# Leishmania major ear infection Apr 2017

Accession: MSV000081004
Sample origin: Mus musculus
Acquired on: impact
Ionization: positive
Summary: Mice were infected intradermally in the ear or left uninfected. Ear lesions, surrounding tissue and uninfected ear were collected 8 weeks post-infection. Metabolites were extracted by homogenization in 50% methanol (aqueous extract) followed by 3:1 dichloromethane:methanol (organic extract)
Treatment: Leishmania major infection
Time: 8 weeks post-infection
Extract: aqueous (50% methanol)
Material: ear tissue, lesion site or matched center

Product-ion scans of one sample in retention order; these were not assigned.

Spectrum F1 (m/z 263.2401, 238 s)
77.045 | 82; 79.060 | 312; 80.069 | 101; 81.078 | 999; 83.091 | 140; 91.062 | 90; 93.077 | 375; 95.092 | 187; 105.049 | 70; 105.076 | 144;
109.095 | 90; 123.125 | 105; 125.102 | 70; 134.002 | 125; 135.122 | 285; 145.997 | 51; 153.051 | 105; 156.984 | 117; 161.138 | 98; 165.177 | 121;
172.074 | 98; 177.165 | 86; 179.188 | 74; 192.139 | 47; 213.984 | 94; 216.750 | 55; 219.212 | 66; 245.232 | 90; 263.241 | 281

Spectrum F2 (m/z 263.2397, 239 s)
79.059 | 156; 81.078 | 999; 82.082 | 162; 91.060 | 113; 93.074 | 186; 95.093 | 611; 97.072 | 134; 97.109 | 46; 103.051 | 76; 105.078 | 171;
107.056 | 58; 107.092 | 79; 109.105 | 226; 121.106 | 131; 124.081 | 55; 135.127 | 86; 137.939 | 64; 145.103 | 61; 163.986 | 86; 166.013 | 73;
186.082 | 92; 203.182 | 61; 209.089 | 49; 249.986 | 61; 263.241 | 419

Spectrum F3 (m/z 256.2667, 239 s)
83.055 | 28; 84.088 | 26; 88.084 | 103; 102.083 | 43; 102.097 | 36; 104.108 | 36; 116.115 | 40; 121.104 | 42; 138.990 | 28; 172.177 | 49;
197.048 | 33; 214.218 | 39; 215.919 | 29; 256.267 | 999

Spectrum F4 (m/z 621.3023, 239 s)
79.060 | 359; 81.040 | 239; 81.078 | 594; 83.093 | 112; 91.062 | 822; 93.077 | 510; 95.056 | 112; 95.093 | 341; 98.990 | 999; 105.052 | 146;
105.075 | 542; 107.093 | 232; 109.033 | 100; 117.000 | 177; 117.077 | 198; 119.093 | 360; 121.109 | 207; 129.072 | 221; 131.094 | 132; 133.105 | 366;
145.107 | 271; 147.122 | 293; 155.014 | 150; 161.143 | 107; 203.182 | 175; 245.235 | 98; 269.230 | 109; 270.237 | 121; 287.239 | 259; 335.080 | 143;
337.274 | 132; 361.277 | 765; 362.279 | 170; 363.284 | 100; 619.440 | 532; 621.297 | 125

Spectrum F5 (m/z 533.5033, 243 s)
79.061 | 146; 81.075 | 133; 83.083 | 45; 85.109 | 72; 86.103 | 273; 88.045 | 90; 88.083 | 128; 93.076 | 100; 95.089 | 74; 102.060 | 54;
104.113 | 250; 105.077 | 102; 107.091 | 68; 109.107 | 48; 111.084 | 74; 125.008 | 96; 126.101 | 46; 133.107 | 47; 143.019 | 52; 146.075 | 46;
154.947 | 63; 158.160 | 51; 172.953 | 98; 184.077 | 185; 228.980 | 79; 256.267 | 999; 257.266 | 151; 263.247 | 59; 278.249 | 486; 279.253 | 120;
280.271 | 56; 389.315 | 60; 473.185 | 61; 473.301 | 56; 531.281 | 65; 531.396 | 118

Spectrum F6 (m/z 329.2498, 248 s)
77.046 | 94; 79.031 | 120; 79.060 | 314; 81.077 | 649; 85.110 | 176; 91.061 | 999; 93.076 | 420; 95.092 | 182; 103.059 | 94; 105.075 | 364;
107.091 | 500; 115.060 | 261; 116.069 | 88; 117.074 | 520; 118.084 | 203; 119.090 | 467; 129.089 | 97; 131.093 | 567; 133.110 | 141; 135.121 | 112;
145.105 | 364; 146.110 | 112; 147.087 | 100; 159.116 | 118; 162.138 | 94; 163.118 | 91; 166.079 | 226; 171.126 | 162; 173.135 | 132; 175.155 | 109;
187.151 | 123; 201.166 | 147; 209.135 | 94; 255.044 | 94; 311.309 | 197; 329.254 | 197

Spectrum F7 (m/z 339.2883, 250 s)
95.090 | 193; 105.052 | 120; 110.983 | 118; 116.992 | 201; 119.995 | 109; 120.983 | 120; 128.989 | 336; 129.999 | 115; 131.005 | 683; 133.003 | 199;
135.001 | 185; 136.998 | 148; 140.989 | 280; 143.009 | 112; 145.001 | 140; 146.997 | 232; 150.987 | 115; 153.997 | 300; 155.005 | 341; 157.007 | 143;
158.979 | 123; 159.012 | 238; 161.980 | 115; 163.009 | 154; 167.004 | 263; 168.993 | 106; 174.995 | 193; 176.003 | 109; 186.990 | 176; 189.010 | 341;
191.016 | 109; 239.063 | 115; 296.153 | 115; 337.167 | 145; 337.216 | 215; 339.289 | 999

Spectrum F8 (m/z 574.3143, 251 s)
79.062 | 393; 81.077 | 424; 86.103 | 114; 88.046 | 917; 89.050 | 86; 91.061 | 573; 93.078 | 284; 95.092 | 300; 98.991 | 999; 104.113 | 72;
105.050 | 63; 105.075 | 184; 106.057 | 84; 106.078 | 68; 107.092 | 141; 116.999 | 91; 117.077 | 101; 119.091 | 150; 121.110 | 69; 129.076 | 85;
131.091 | 121; 133.107 | 171; 143.091 | 127; 144.095 | 69; 145.105 | 109; 155.014 | 95; 161.139 | 66; 173.024 | 171; 184.079 | 211; 201.167 | 65;
228.979 | 61; 315.270 | 69; 337.213 | 61; 387.289 | 189; 389.307 | 254; 390.310 | 123

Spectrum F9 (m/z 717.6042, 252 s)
81.077 | 416; 83.092 | 77; 86.104 | 229; 87.050 | 39; 93.077 | 141; 95.091 | 333; 96.096 | 51; 97.106 | 46; 105.075 | 90; 107.092 | 322;
109.108 | 235; 119.091 | 101; 121.107 | 306; 122.109 | 43; 123.123 | 173; 125.005 | 182; 133.107 | 127; 135.122 | 147; 137.138 | 43; 145.105 | 45;
147.120 | 94; 149.137 | 160; 161.137 | 92; 163.153 | 150; 175.152 | 42; 177.168 | 114; 184.078 | 999; 185.080 | 73; 187.152 | 41; 189.169 | 39;
191.184 | 44; 203.188 | 44; 215.179 | 39; 217.198 | 94; 646.559 | 44; 714.468 | 38

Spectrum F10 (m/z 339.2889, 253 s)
91.062 | 59; 112.971 | 43; 116.991 | 117; 131.003 | 112; 132.995 | 48; 134.998 | 63; 140.993 | 71; 143.003 | 46; 147.949 | 48; 149.022 | 48;
150.985 | 43; 152.994 | 64; 155.005 | 83; 156.968 | 45; 156.998 | 51; 160.963 | 56; 163.022 | 64; 166.978 | 45; 167.005 | 80; 174.996 | 77;
177.002 | 51; 179.004 | 61; 181.028 | 43; 185.985 | 45; 187.004 | 50; 188.008 | 51; 189.009 | 114; 191.011 | 75; 228.982 | 80; 232.066 | 51;
253.081 | 45; 263.244 | 46; 267.984 | 50; 320.181 | 53; 337.279 | 56; 339.291 | 999

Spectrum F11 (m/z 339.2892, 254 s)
79.065 | 71; 81.077 | 135; 83.092 | 109; 91.061 | 59; 95.091 | 140; 97.107 | 57; 118.983 | 65; 131.005 | 55; 140.993 | 135; 143.006 | 142;
155.004 | 200; 166.997 | 93; 167.046 | 49; 168.994 | 65; 175.025 | 51; 178.922 | 49; 179.966 | 57; 185.030 | 59; 193.036 | 83; 201.013 | 57;
205.020 | 75; 216.032 | 49; 233.082 | 57; 238.162 | 79; 247.105 | 57; 255.004 | 61; 265.255 | 49; 297.217 | 51; 299.226 | 49; 315.193 | 51;
316.986 | 59; 331.233 | 67; 335.132 | 55; 337.235 | 47; 337.280 | 67; 339.287 | 999

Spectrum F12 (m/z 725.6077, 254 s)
81.074 | 11; 83.095 | 8; 95.092 | 8; 125.005 | 19; 177.115 | 6; 184.078 | 50; 243.051 | 5; 365.308 | 8; 381.296 | 7; 685.437 | 16;
725.605 | 999

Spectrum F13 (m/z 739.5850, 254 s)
81.078 | 31; 86.104 | 145; 104.113 | 21; 125.005 | 242; 153.095 | 16; 184.078 | 801; 186.077 | 16; 209.155 | 17; 264.270 | 19; 295.227 | 35;
681.479 | 18; 700.481 | 17; 703.558 | 46; 704.562 | 17; 705.588 | 37; 707.974 | 21; 721.578 | 137; 722.577 | 36; 723.585 | 77; 724.591 | 77;
739.586 | 999

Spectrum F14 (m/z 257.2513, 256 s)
74.947 | 281; 79.060 | 271; 80.064 | 187; 81.076 | 239; 82.073 | 302; 83.077 | 271; 83.091 | 729; 84.094 | 271; 88.084 | 302; 89.067 | 374;
94.077 | 281; 95.092 | 791; 102.098 | 999; 105.076 | 281; 109.109 | 281; 113.030 | 343; 115.970 | 312; 116.110 | 218; 116.966 | 229; 123.123 | 239;
129.074 | 291; 130.131 | 239; 130.992 | 229; 133.177 | 926; 134.076 | 177; 135.124 | 562; 145.982 | 229; 159.090 | 354; 182.202 | 239; 187.182 | 250;
198.926 | 312; 200.202 | 198; 213.118 | 208; 231.121 | 333; 240.160 | 198; 255.064 | 177

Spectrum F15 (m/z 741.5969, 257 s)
86.104 | 175; 125.005 | 155; 184.078 | 999; 185.083 | 69; 705.577 | 25; 721.571 | 21; 723.590 | 84; 724.590 | 47; 738.605 | 23; 739.587 | 190;
741.599 | 816

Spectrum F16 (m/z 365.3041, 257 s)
81.080 | 59; 95.091 | 194; 119.090 | 75; 120.963 | 57; 120.983 | 62; 131.004 | 57; 131.966 | 86; 133.077 | 70; 134.999 | 86; 139.116 | 75;
142.981 | 113; 144.981 | 86; 145.105 | 83; 147.005 | 54; 153.995 | 73; 165.006 | 81; 171.016 | 250; 172.993 | 73; 182.099 | 59; 189.165 | 62;
192.076 | 65; 205.859 | 62; 222.881 | 75; 231.031 | 65; 241.203 | 116; 286.906 | 62; 323.876 | 59; 337.199 | 86; 337.213 | 97; 338.235 | 75;
339.219 | 110; 341.207 | 59; 342.283 | 75; 346.092 | 92; 360.228 | 57; 365.304 | 999

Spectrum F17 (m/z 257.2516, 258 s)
83.094 | 559; 86.067 | 519; 88.081 | 999; 93.080 | 380; 95.061 | 839; 98.992 | 420; 102.091 | 619; 125.006 | 699; 148.094 | 639; 163.146 | 500;
167.078 | 639; 168.084 | 420; 184.082 | 659; 200.098 | 559; 202.040 | 659; 238.256 | 340; 248.944 | 399

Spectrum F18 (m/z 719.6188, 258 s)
79.063 | 83; 81.077 | 387; 83.092 | 79; 86.104 | 228; 91.061 | 59; 93.077 | 165; 95.093 | 459; 97.108 | 65; 104.114 | 64; 105.077 | 96;
107.091 | 197; 108.094 | 45; 109.107 | 461; 110.111 | 67; 119.089 | 95; 121.108 | 244; 122.112 | 55; 123.122 | 260; 124.125 | 61; 125.006 | 260;
133.106 | 128; 135.122 | 185; 137.137 | 104; 147.122 | 104; 149.138 | 189; 161.136 | 101; 163.153 | 115; 177.169 | 94; 184.078 | 999; 185.084 | 69;
189.166 | 55; 203.182 | 57; 264.273 | 65; 265.278 | 39; 647.574 | 58; 648.591 | 52

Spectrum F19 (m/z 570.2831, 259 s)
79.062 | 95; 81.078 | 91; 83.094 | 54; 86.103 | 101; 88.046 | 220; 88.083 | 101; 91.061 | 171; 93.077 | 63; 95.092 | 94; 97.108 | 27;
98.991 | 286; 102.097 | 60; 104.111 | 31; 105.052 | 43; 105.076 | 68; 107.091 | 46; 117.075 | 60; 119.091 | 61; 121.107 | 23; 125.005 | 62;
131.091 | 55; 133.106 | 55; 155.017 | 21; 173.025 | 33; 184.077 | 68; 284.298 | 999; 285.301 | 248; 286.300 | 27; 385.275 | 29; 386.281 | 22;
389.309 | 61

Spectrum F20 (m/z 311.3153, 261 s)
79.060 | 928; 81.077 | 244; 82.071 | 366; 83.055 | 155; 83.093 | 999; 84.095 | 136; 86.068 | 263; 93.076 | 281; 95.093 | 540; 97.069 | 164;
97.108 | 600; 98.107 | 145; 100.119 | 145; 105.079 | 127; 106.083 | 178; 107.092 | 281; 111.086 | 155; 114.097 | 225; 119.087 | 141; 121.107 | 211;
123.125 | 155; 135.127 | 239; 149.137 | 375; 156.141 | 131; 181.162 | 211; 188.077 | 145; 226.256 | 206; 246.975 | 136; 254.254 | 239; 268.307 | 131;
275.274 | 478; 276.278 | 160; 285.966 | 145; 288.111 | 178; 293.285 | 765; 311.314 | 267

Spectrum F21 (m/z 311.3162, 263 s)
79.058 | 210; 81.078 | 855; 83.091 | 999; 85.074 | 140; 86.067 | 645; 86.101 | 164; 91.058 | 222; 93.076 | 469; 95.090 | 263; 97.070 | 271;
97.107 | 501; 100.081 | 177; 107.096 | 136; 109.110 | 132; 111.089 | 234; 111.125 | 119; 114.098 | 358; 121.107 | 201; 122.116 | 152; 125.101 | 214;
130.050 | 148; 135.123 | 255; 142.126 | 308; 144.979 | 127; 163.151 | 148; 169.167 | 177; 172.936 | 140; 177.160 | 140; 205.199 | 218; 209.194 | 238;
241.975 | 132; 254.242 | 132; 264.983 | 127; 269.310 | 189; 275.275 | 403; 293.281 | 300

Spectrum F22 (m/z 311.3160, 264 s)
79.059 | 395; 81.079 | 454; 83.056 | 281; 83.093 | 999; 84.095 | 153; 86.053 | 140; 88.048 | 95; 92.057 | 85; 93.076 | 526; 95.092 | 493;
97.069 | 274; 97.109 | 111; 98.992 | 108; 100.082 | 490; 105.051 | 85; 105.072 | 88; 119.069 | 118; 121.107 | 287; 125.102 | 137; 135.121 | 215;
139.118 | 88; 149.139 | 140; 158.160 | 88; 166.065 | 91; 177.167 | 121; 182.195 | 114; 184.219 | 101; 205.945 | 101; 210.973 | 104; 233.230 | 144;
240.235 | 134; 245.103 | 111; 270.285 | 150; 275.275 | 118; 293.182 | 95; 293.285 | 327

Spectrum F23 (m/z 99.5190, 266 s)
74.946 | 76; 76.942 | 52; 97.017 | 999

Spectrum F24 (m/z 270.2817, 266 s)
79.063 | 55; 81.080 | 94; 83.092 | 161; 85.111 | 110; 87.086 | 102; 87.952 | 94; 95.092 | 106; 107.090 | 106; 109.072 | 141; 133.106 | 133;
139.118 | 90; 142.005 | 125; 150.083 | 98; 156.965 | 118; 220.972 | 71; 240.988 | 90; 252.278 | 94; 270.280 | 999

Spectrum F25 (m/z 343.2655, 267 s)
79.062 | 380; 81.069 | 117; 88.083 | 130; 91.061 | 999; 92.066 | 125; 93.075 | 535; 95.091 | 268; 105.076 | 477; 117.075 | 230; 119.091 | 180;
121.106 | 163; 123.124 | 121; 129.076 | 301; 131.091 | 355; 133.109 | 464; 141.075 | 180; 143.093 | 163; 144.089 | 146; 145.105 | 297; 147.124 | 213;
149.139 | 313; 157.104 | 196; 161.135 | 334; 171.120 | 142; 173.100 | 192; 177.140 | 289; 177.167 | 125; 187.160 | 184; 193.045 | 125; 201.169 | 230;
213.128 | 146; 214.175 | 155; 215.187 | 180; 219.139 | 130; 237.169 | 163; 343.269 | 305

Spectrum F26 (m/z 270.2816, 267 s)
83.092 | 119; 98.103 | 79; 140.120 | 84; 153.010 | 41; 163.152 | 66; 167.077 | 79; 173.016 | 35; 213.116 | 79; 217.985 | 61; 250.136 | 79;
252.274 | 89; 267.257 | 30; 270.283 | 999

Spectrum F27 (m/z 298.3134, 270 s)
79.063 | 158; 83.092 | 79; 84.099 | 91; 93.079 | 220; 95.010 | 82; 105.051 | 62; 133.040 | 100; 144.142 | 79; 145.106 | 67; 146.990 | 85;
173.928 | 94; 190.897 | 50; 214.095 | 82; 227.972 | 41; 245.232 | 50; 249.887 | 59; 255.917 | 56; 256.267 | 267; 296.245 | 44; 298.312 | 999

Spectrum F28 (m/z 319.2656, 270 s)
77.046 | 99; 79.062 | 981; 81.077 | 545; 83.091 | 75; 85.071 | 80; 91.062 | 999; 92.065 | 84; 93.077 | 971; 94.081 | 61; 95.055 | 141;
95.092 | 509; 105.052 | 220; 105.076 | 870; 106.078 | 60; 107.093 | 361; 115.061 | 81; 117.076 | 215; 119.091 | 350; 121.108 | 263; 128.068 | 87;
129.076 | 104; 131.090 | 274; 133.104 | 279; 135.086 | 104; 135.121 | 82; 143.090 | 49; 145.105 | 116; 147.122 | 237; 148.126 | 43; 161.101 | 60;
189.168 | 54; 191.185 | 113; 199.152 | 60; 269.220 | 53; 287.242 | 99; 319.266 | 173

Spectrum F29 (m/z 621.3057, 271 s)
77.047 | 71; 79.061 | 657; 81.041 | 199; 81.076 | 250; 85.072 | 68; 91.061 | 435; 93.077 | 372; 95.091 | 341; 97.074 | 103; 98.991 | 999;
104.113 | 144; 105.076 | 555; 107.094 | 85; 109.033 | 96; 115.059 | 67; 117.001 | 163; 117.077 | 178; 119.065 | 63; 119.092 | 347; 121.110 | 130;
129.061 | 194; 131.093 | 87; 133.107 | 230; 145.109 | 67; 155.016 | 127; 157.106 | 70; 161.139 | 63; 173.028 | 65; 185.136 | 76; 265.010 | 77;
269.229 | 97; 317.061 | 67; 335.075 | 121; 361.276 | 365; 362.274 | 91; 439.224 | 79

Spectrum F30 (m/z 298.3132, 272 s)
81.076 | 79; 83.092 | 45; 87.042 | 32; 95.096 | 40; 103.973 | 34; 105.076 | 43; 106.993 | 29; 138.140 | 26; 140.147 | 25; 141.076 | 25;
146.078 | 27; 154.135 | 38; 154.946 | 90; 157.995 | 25; 174.922 | 57; 204.188 | 29; 221.222 | 31; 246.229 | 29; 256.217 | 31; 256.263 | 114;
267.000 | 31; 284.296 | 30; 298.313 | 999

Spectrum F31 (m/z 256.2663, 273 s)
79.063 | 74; 81.072 | 55; 85.089 | 77; 86.104 | 71; 88.083 | 270; 89.082 | 77; 97.107 | 71; 98.104 | 48; 102.097 | 74; 105.078 | 61;
135.123 | 66; 135.978 | 53; 144.144 | 69; 149.136 | 63; 157.997 | 58; 177.119 | 61; 180.917 | 53; 199.143 | 37; 238.251 | 145; 239.100 | 63;
256.267 | 999

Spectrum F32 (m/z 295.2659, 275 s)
79.062 | 206; 81.077 | 999; 82.083 | 170; 83.055 | 101; 83.092 | 373; 91.062 | 57; 93.077 | 248; 95.092 | 587; 96.101 | 78; 103.057 | 81;
105.046 | 83; 105.075 | 355; 107.094 | 170; 109.109 | 239; 111.065 | 107; 117.101 | 81; 120.095 | 75; 121.107 | 72; 123.086 | 69; 123.122 | 212;
132.102 | 78; 135.119 | 75; 137.098 | 170; 148.974 | 110; 158.201 | 81; 173.130 | 81; 173.929 | 83; 176.158 | 57; 179.152 | 66; 189.170 | 86;
238.117 | 72; 240.115 | 92; 245.227 | 110; 247.236 | 78; 253.148 | 63; 256.265 | 155

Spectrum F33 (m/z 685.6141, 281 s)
79.062 | 31; 81.077 | 186; 83.093 | 28; 86.104 | 236; 93.077 | 81; 95.093 | 117; 98.992 | 22; 104.113 | 25; 107.093 | 116; 109.107 | 96;
119.091 | 38; 121.106 | 71; 123.122 | 70; 125.006 | 167; 133.107 | 46; 135.122 | 39; 145.105 | 28; 147.121 | 28; 149.140 | 42; 159.122 | 24;
161.136 | 27; 175.150 | 22; 177.166 | 26; 184.078 | 999; 185.081 | 36; 189.165 | 20; 613.566 | 24

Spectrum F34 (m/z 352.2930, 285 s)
79.062 | 64; 80.057 | 37; 81.047 | 35; 81.074 | 61; 82.072 | 87; 86.105 | 508; 87.107 | 26; 89.069 | 28; 91.060 | 25; 93.080 | 81;
94.073 | 65; 96.084 | 42; 98.990 | 177; 104.111 | 41; 113.009 | 34; 117.000 | 26; 121.106 | 34; 125.006 | 657; 136.931 | 32; 166.065 | 31;
173.088 | 36; 184.078 | 999; 198.226 | 29; 200.209 | 25; 222.231 | 30; 224.124 | 35; 230.139 | 37; 238.081 | 35; 264.272 | 640; 264.311 | 30;
265.272 | 183; 281.066 | 28; 284.291 | 42; 316.266 | 32; 343.779 | 34; 350.193 | 31

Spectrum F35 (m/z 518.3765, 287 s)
81.075 | 179; 83.094 | 74; 85.108 | 287; 86.104 | 185; 88.047 | 179; 89.048 | 74; 93.078 | 88; 95.093 | 97; 98.992 | 461; 104.112 | 67;
105.076 | 71; 109.107 | 64; 125.007 | 57; 132.099 | 86; 147.125 | 87; 173.040 | 169; 184.078 | 328; 195.007 | 143; 198.991 | 92; 213.003 | 79;
215.990 | 57; 229.005 | 102; 247.013 | 66; 249.070 | 922; 260.013 | 66; 270.320 | 211; 305.133 | 688; 306.135 | 189; 337.277 | 198; 361.194 | 999;
362.194 | 155; 417.255 | 390; 418.260 | 81; 473.314 | 327; 474.327 | 104; 518.382 | 122

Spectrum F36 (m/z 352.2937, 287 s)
81.070 | 50; 82.073 | 223; 86.103 | 617; 87.085 | 26; 87.102 | 44; 88.026 | 26; 91.061 | 53; 93.075 | 23; 94.068 | 51; 95.045 | 30;
95.063 | 39; 95.087 | 37; 96.090 | 36; 98.070 | 29; 98.991 | 242; 104.114 | 140; 107.061 | 34; 108.083 | 27; 109.108 | 45; 110.105 | 37;
125.005 | 546; 149.017 | 34; 155.971 | 32; 184.019 | 51; 184.077 | 999; 185.080 | 70; 186.082 | 31; 256.262 | 30; 257.268 | 38; 264.273 | 842;
265.271 | 54; 265.288 | 57; 279.129 | 30; 308.345 | 34; 324.140 | 27; 333.926 | 27

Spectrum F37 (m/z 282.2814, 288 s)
79.061 | 999; 80.060 | 296; 81.076 | 389; 83.058 | 176; 83.091 | 684; 84.098 | 231; 86.069 | 268; 88.083 | 278; 90.954 | 222; 95.092 | 971;
97.071 | 231; 97.110 | 305; 99.948 | 231; 100.081 | 842; 102.102 | 287; 107.090 | 370; 110.962 | 185; 116.111 | 231; 120.088 | 278; 128.116 | 333;
136.066 | 259; 153.125 | 194; 170.198 | 194; 174.141 | 231; 177.169 | 240; 183.924 | 250; 190.966 | 453; 192.964 | 268; 221.239 | 240; 232.903 | 194;
234.999 | 240; 245.241 | 287; 247.248 | 426; 265.259 | 398; 266.258 | 185; 282.282 | 906

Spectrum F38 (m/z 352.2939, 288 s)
81.066 | 146; 82.072 | 280; 83.092 | 49; 86.104 | 632; 87.105 | 37; 91.065 | 40; 94.069 | 45; 95.092 | 47; 96.089 | 70; 97.092 | 60;
98.991 | 429; 104.112 | 134; 105.051 | 39; 107.955 | 35; 108.087 | 60; 122.106 | 35; 125.005 | 709; 143.008 | 28; 146.093 | 77; 164.141 | 30;
167.058 | 39; 180.171 | 47; 184.033 | 54; 184.055 | 97; 184.078 | 999; 185.078 | 101; 200.944 | 47; 224.235 | 40; 239.241 | 79; 256.280 | 62;
264.274 | 563; 264.892 | 32; 265.283 | 122; 269.308 | 39; 312.156 | 34; 335.062 | 35

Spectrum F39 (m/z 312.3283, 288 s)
83.094 | 72; 85.097 | 107; 86.066 | 60; 91.061 | 72; 93.081 | 101; 100.075 | 60; 119.094 | 47; 124.116 | 91; 128.149 | 122; 135.877 | 41;
145.100 | 38; 166.166 | 53; 173.065 | 50; 191.181 | 60; 228.940 | 69; 241.982 | 66; 266.291 | 66; 273.208 | 75; 312.328 | 999

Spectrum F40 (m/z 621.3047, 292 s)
79.062 | 931; 81.040 | 225; 81.078 | 320; 86.103 | 157; 87.053 | 139; 91.061 | 311; 93.077 | 225; 95.091 | 412; 98.991 | 999; 105.077 | 430;
107.091 | 199; 108.098 | 166; 119.093 | 388; 121.106 | 139; 129.062 | 160; 131.090 | 252; 133.102 | 172; 135.084 | 157; 137.103 | 142; 155.013 | 293;
159.127 | 178; 177.169 | 139; 189.164 | 151; 201.162 | 145; 203.184 | 133; 261.041 | 148; 264.271 | 252; 269.229 | 270; 282.274 | 127; 283.018 | 199;
361.277 | 611; 362.282 | 148; 375.200 | 151; 391.225 | 133; 619.296 | 127; 619.431 | 199
